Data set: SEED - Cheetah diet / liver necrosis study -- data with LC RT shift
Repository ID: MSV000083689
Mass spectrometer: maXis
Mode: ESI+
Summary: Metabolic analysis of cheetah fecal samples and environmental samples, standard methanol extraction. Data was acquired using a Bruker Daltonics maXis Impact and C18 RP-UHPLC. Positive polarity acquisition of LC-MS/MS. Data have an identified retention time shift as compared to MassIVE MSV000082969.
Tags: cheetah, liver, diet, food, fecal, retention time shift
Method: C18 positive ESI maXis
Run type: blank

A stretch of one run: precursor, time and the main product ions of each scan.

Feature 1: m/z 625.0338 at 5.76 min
#m/z|norm. int.
477.990|4
540.006|11
558.019|4
622.028|100
623.030|17

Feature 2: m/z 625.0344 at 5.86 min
#m/z|norm. int.
477.989|5
540.006|12
622.029|100
623.031|19

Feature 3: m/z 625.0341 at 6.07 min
#m/z|norm. int.
477.988|5
540.006|12
622.029|100
623.032|17

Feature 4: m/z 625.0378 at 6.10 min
#m/z|norm. int.
477.990|5
540.007|11
622.029|100
623.032|18

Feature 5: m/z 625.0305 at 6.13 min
#m/z|norm. int.
477.990|4
540.007|11
622.029|100
623.032|18

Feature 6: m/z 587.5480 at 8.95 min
#m/z|norm. int.
558.010|2
587.551|100

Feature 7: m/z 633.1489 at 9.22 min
#m/z|norm. int.
355.064|3
357.067|5
633.150|100

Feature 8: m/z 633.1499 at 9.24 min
#m/z|norm. int.
223.065|3
225.058|2
285.011|2
286.009|2
299.060|2
300.063|1
301.061|2
355.073|3
356.072|2
357.070|5
358.070|1
359.059|1
361.030|1
633.149|100

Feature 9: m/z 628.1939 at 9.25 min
#m/z|norm. int.
149.044|14
223.065|47
225.043|15
266.997|23
281.050|19
285.010|21
286.006|14
299.061|37
341.021|17
355.071|100
356.071|36
359.030|35
371.101|23
625.040|21

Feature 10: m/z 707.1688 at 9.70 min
#m/z|norm. int.
190.901|1
223.064|3
225.063|2
285.010|1
286.013|1
299.059|2
301.060|1
355.069|1
356.073|2
357.070|4
358.073|2
359.032|1
361.022|1
707.169|100

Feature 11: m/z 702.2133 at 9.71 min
#m/z|norm. int.
223.064|57
225.044|24
281.050|21
285.010|29
299.061|39
341.018|22
355.070|100
356.069|34
357.067|28
359.027|45
360.029|18
371.102|27
429.090|24
431.091|15

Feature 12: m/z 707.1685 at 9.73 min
#m/z|norm. int.
73.047|2
223.065|3
224.060|1
281.054|1
299.064|2
300.057|1
355.073|2
356.069|2
357.067|5
358.067|2
359.028|1
361.029|2
371.103|1
707.168|100

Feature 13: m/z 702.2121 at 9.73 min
#m/z|norm. int.
223.063|42
224.066|14
225.043|21
266.999|18
285.011|15
299.064|49
300.061|14
341.017|23
355.070|100
356.069|39
357.068|15
359.033|53
371.100|26
429.090|17

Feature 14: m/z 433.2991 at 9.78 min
#m/z|norm. int.
164.985|40
179.002|100
180.004|21
180.979|42
194.996|70
196.975|23
197.011|59
198.990|29
210.992|28
213.007|52
214.986|43
229.001|57
267.090|15
433.299|16

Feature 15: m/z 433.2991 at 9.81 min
#m/z|norm. int.
164.986|48
179.002|100
180.002|21
180.980|41
194.996|77
196.977|22
197.011|73
198.993|36
210.990|29
213.007|62
214.985|27
229.002|63
230.002|17
433.300|19

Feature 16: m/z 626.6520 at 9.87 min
#m/z|norm. int.
190.904|5
394.970|4
478.993|8
541.009|20
542.016|9
559.027|6
622.037|4
623.033|100
624.031|71
625.037|9

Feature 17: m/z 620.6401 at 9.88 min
#m/z|norm. int.
289.944|7
331.954|10
351.961|8
393.970|25
413.977|13
415.973|15
455.987|21
457.984|7
475.994|21
477.990|41
478.986|6
540.006|100
541.010|11
558.017|30

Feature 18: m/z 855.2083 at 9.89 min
#m/z|norm. int.
190.903|6
355.072|18
356.077|9
358.073|5
360.023|10
371.090|5
431.098|6
813.047|4
855.204|100

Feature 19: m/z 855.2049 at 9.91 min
#m/z|norm. int.
190.904|4
281.054|3
284.820|3
285.009|6
286.010|3
299.060|3
355.071|11
356.073|10
357.065|7
358.083|3
371.103|7
372.098|3
445.117|3
855.206|100

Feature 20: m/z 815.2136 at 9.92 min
#m/z|norm. int.
149.045|22
221.090|16
225.040|15
239.090|20
266.998|12
281.052|18
299.064|43
341.017|16
344.980|12
355.071|100
356.072|23
357.064|18
359.032|20
415.038|25

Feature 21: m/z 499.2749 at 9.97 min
#m/z|norm. int.
121.014|12
153.004|4
171.012|6
180.915|4
391.308|4
441.202|5
475.410|3
497.379|5
499.275|100

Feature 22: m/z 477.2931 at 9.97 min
#m/z|norm. int.
137.010|6
147.117|14
171.014|8
253.042|100
254.046|10
271.054|8
307.109|11
309.104|47
310.108|7
327.116|6
363.173|6
365.167|32
366.172|7
461.263|8

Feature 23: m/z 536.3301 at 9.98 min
#m/z|norm. int.
253.043|49
254.046|9
281.296|15
282.279|90
283.282|18
299.305|17
309.107|81
310.106|21
327.115|6
365.168|100
366.171|19
421.232|14
422.235|6
499.275|25

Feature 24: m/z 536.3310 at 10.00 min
#m/z|norm. int.
253.043|54
281.293|19
282.279|100
283.283|22
299.305|23
309.106|67
310.107|11
327.110|7
365.169|68
366.171|18
408.786|7
421.229|11
422.233|10
499.276|21

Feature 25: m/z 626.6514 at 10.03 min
#m/z|norm. int.
456.991|4
478.990|7
541.013|13
542.016|8
559.018|4
560.019|5
623.032|100
624.033|64
625.032|11

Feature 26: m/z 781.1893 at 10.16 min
#m/z|norm. int.
223.062|4
224.064|2
281.056|2
285.009|3
299.063|6
355.068|7
356.072|5
357.067|6
359.030|3
360.033|2
361.026|3
373.099|3
429.088|2
781.186|100

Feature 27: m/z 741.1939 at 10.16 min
#m/z|norm. int.
149.045|43
167.055|27
225.043|29
239.095|23
281.052|56
282.051|20
299.062|100
300.063|21
301.059|20
341.020|31
355.069|23
359.029|49
415.036|35
429.089|17

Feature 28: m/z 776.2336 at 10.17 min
#m/z|norm. int.
223.064|36
225.046|10
281.052|13
285.012|20
299.059|39
341.019|14
355.070|100
356.071|31
357.070|23
359.029|22
360.029|14
371.102|43
372.099|14
429.087|22

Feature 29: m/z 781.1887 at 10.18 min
#m/z|norm. int.
223.064|5
281.051|3
285.014|2
299.062|5
341.018|2
355.068|5
356.073|6
357.068|9
358.068|5
359.030|4
361.025|2
371.100|3
372.100|2
781.187|100

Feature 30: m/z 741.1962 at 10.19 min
#m/z|norm. int.
147.066|18
149.045|29
167.055|21
221.084|18
225.042|20
239.095|23
281.052|49
299.062|100
300.061|23
341.018|23
355.069|25
359.030|40
415.038|37
429.088|19

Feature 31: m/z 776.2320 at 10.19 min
#m/z|norm. int.
223.067|27
267.000|15
281.052|24
285.009|14
299.061|32
341.017|22
355.070|100
356.071|39
357.067|25
358.071|12
359.028|26
371.099|27
429.088|22
430.088|18

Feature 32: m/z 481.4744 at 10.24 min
#m/z|norm. int.
198.184|5
225.234|17
226.217|100
227.219|11
243.243|18
281.294|14
282.281|86
283.282|11
299.305|8
300.308|5
481.473|5

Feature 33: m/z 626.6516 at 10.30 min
#m/z|norm. int.
394.975|4
456.990|5
477.003|5
478.997|5
541.008|18
542.007|10
559.020|4
623.031|100
624.035|84
625.034|7

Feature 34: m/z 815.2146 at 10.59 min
#m/z|norm. int.
149.046|15
221.084|28
225.044|24
239.094|39
267.001|14
281.052|27
285.010|21
299.062|50
300.061|16
355.070|100
356.071|40
357.070|21
359.030|19
415.039|16

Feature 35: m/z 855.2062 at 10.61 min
#m/z|norm. int.
223.063|9
281.053|9
285.009|8
299.064|11
300.061|11
355.071|24
356.072|29
357.069|27
358.071|8
359.031|8
360.030|8
371.098|10
373.104|9
855.208|100

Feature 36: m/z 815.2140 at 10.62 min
#m/z|norm. int.
149.045|28
207.031|15
221.084|22
225.042|22
239.093|49
281.052|36
285.009|31
299.061|73
300.065|18
341.019|17
355.070|100
356.071|46
357.067|23
359.026|29

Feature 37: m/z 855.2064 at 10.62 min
#m/z|norm. int.
223.062|8
281.051|9
287.013|6
299.065|10
301.060|8
355.069|27
356.071|25
357.068|26
359.029|8
361.025|9
371.099|8
372.108|9
373.106|12
855.208|100

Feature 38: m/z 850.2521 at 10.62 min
#m/z|norm. int.
223.064|15
281.050|14
285.009|14
299.061|30
300.065|9
341.018|15
355.069|100
356.070|38
357.066|14
359.026|20
371.102|34
372.099|10
429.093|21
445.117|14

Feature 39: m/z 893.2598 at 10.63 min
#m/z|norm. int.
149.047|12
221.087|10
223.063|17
225.042|14
239.096|17
281.048|12
299.061|30
355.070|100
356.072|30
357.069|19
359.026|19
371.100|22
429.090|23
430.090|11

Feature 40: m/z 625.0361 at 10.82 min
#m/z|norm. int.
477.989|4
540.006|13
622.029|100
623.032|19

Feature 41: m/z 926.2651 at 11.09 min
#m/z|norm. int.
223.066|12
281.052|12
285.011|11
299.062|24
341.015|14
355.071|100
356.070|32
357.067|19
359.027|29
371.101|42
429.088|28
430.089|14
445.120|13
923.012|11

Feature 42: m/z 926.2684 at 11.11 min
#m/z|norm. int.
223.065|21
281.050|13
299.060|21
341.019|11
355.070|100
356.070|32
357.069|21
359.029|26
371.103|43
373.095|12
429.088|33
430.089|12
445.118|15
923.011|22

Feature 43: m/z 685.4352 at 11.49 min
#m/z|norm. int.
666.638|1
685.436|100

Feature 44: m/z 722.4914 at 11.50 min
#m/z|norm. int.
495.267|15
551.331|17
552.335|7
607.390|14
608.400|7
663.456|9
664.457|5
685.436|100
686.438|26

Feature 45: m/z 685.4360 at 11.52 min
#m/z|norm. int.
282.276|1
685.437|100

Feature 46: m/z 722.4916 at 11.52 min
#m/z|norm. int.
495.269|16
496.275|6
551.329|13
552.328|9
607.391|17
608.391|5
663.452|9
664.457|5
685.435|100
686.442|33
